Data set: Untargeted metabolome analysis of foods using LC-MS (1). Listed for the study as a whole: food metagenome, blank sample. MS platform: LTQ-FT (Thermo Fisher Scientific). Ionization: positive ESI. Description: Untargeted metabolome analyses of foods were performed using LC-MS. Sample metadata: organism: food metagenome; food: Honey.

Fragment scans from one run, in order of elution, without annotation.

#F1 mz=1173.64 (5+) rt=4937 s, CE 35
tall | 1973.2557	1960.6549	1970.5502	1928.0022	1918.4948	1934.6581
medium | 1939.0129	1984.2704	1997.9994	1881.2034	1870.2863	1999.1326	1954.5823	1955.8796	1989.9705	1942.9294	1121.8353	1983.0206	1744.0643	1974.3324	1155.5212	1908.5852	1985.9340	1785.4454	1937.3986	1986.8282	1966.5486	1891.9148

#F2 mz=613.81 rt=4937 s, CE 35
tall | 596.2384
medium | 539.0436	595.3431	577.2739	342.0311	446.7289	452.3306	313.2689	549.0049	381.2738	520.0419	425.3331	443.0605	537.5820	483.7661	543.2903	521.1658	417.9691	488.1472	159.8158	311.2064
short | 287.9799	414.3829	494.4442

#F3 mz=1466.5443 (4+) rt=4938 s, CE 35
tall | 1989.2537
medium | 1999.6985
short | 1907.8629	1972.4393

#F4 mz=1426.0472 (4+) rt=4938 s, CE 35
tall | 1916.9904	1997.1375	1995.0985	1922.5992	1877.8893	1944.6781
medium | 1889.6027	1977.8073	1938.8214	1865.0101	1984.6661	1999.1545	1991.4078	1946.1852	1852.8700	1985.7103	1972.6405	1970.7115	1962.3116	1893.8606	1981.4330	1838.0085	1871.6331	1756.3397
short | 1762.3995	1895.0189	1912.1459	1988.2698

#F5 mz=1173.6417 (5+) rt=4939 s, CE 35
tall | 1959.1415	1935.9684	1971.0531	1884.8019	1952.9875	1977.2389	1979.0219
medium | 1835.8551	1869.5094	1999.1765	1948.2421	1965.9495	1989.0568	1885.5028	1929.3248	1973.0311	1938.5624
short | 1910.3622	1993.4791

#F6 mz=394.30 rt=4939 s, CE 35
tall | 376.3578	341.3377	377.3097
medium | 239.8409	351.3737	123.0568	335.8345	212.9316	358.6964	241.1033	363.2183	253.3071	274.0894	345.3659	177.1684	342.3969	185.0795	359.4308	158.8705	323.2015	347.9506
short | 366.3283

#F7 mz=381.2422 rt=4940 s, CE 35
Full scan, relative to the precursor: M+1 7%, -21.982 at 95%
tall | 363.3831
medium | 364.3690
short | 311.0925

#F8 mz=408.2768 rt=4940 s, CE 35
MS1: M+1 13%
tall | 363.2343	341.2782	390.1681	373.4086
medium | 318.2098	171.1872	131.0801	287.0316	323.2339	389.1077	137.9801	391.1383

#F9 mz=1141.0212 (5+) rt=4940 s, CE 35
tall | 1963.8412	1975.8260	1980.7838
medium | 1884.5929	1938.1156	1988.5216	1806.6100	1827.5809	1123.1342	1950.3256	1239.2223
short | 1957.1233	1977.1564	1928.9427	1093.6819	1366.9969

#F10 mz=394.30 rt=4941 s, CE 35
tall | 376.1591	341.3983	304.2126	353.1377
medium | 358.1847	343.2306	363.2771	377.3638	358.9441	272.2819	329.2612	333.9861	345.4062	271.1783	161.1358	204.0767	186.1144	327.3039	239.7913	349.3987	167.0010
short | 247.1113

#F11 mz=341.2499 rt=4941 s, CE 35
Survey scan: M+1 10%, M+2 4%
tall | 325.2641
medium | 307.1087

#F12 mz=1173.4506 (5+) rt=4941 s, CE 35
tall | 1987.9686	1994.1614	1991.0383	1973.4597	1937.2902	1967.0782
medium | 1969.4930	1963.5470	1949.7961	1979.2220	1895.7957	1929.9114	1968.7806	1905.0641	1956.5963	1996.1204	1964.7629	1999.1785	1998.3259
short | 1921.7777
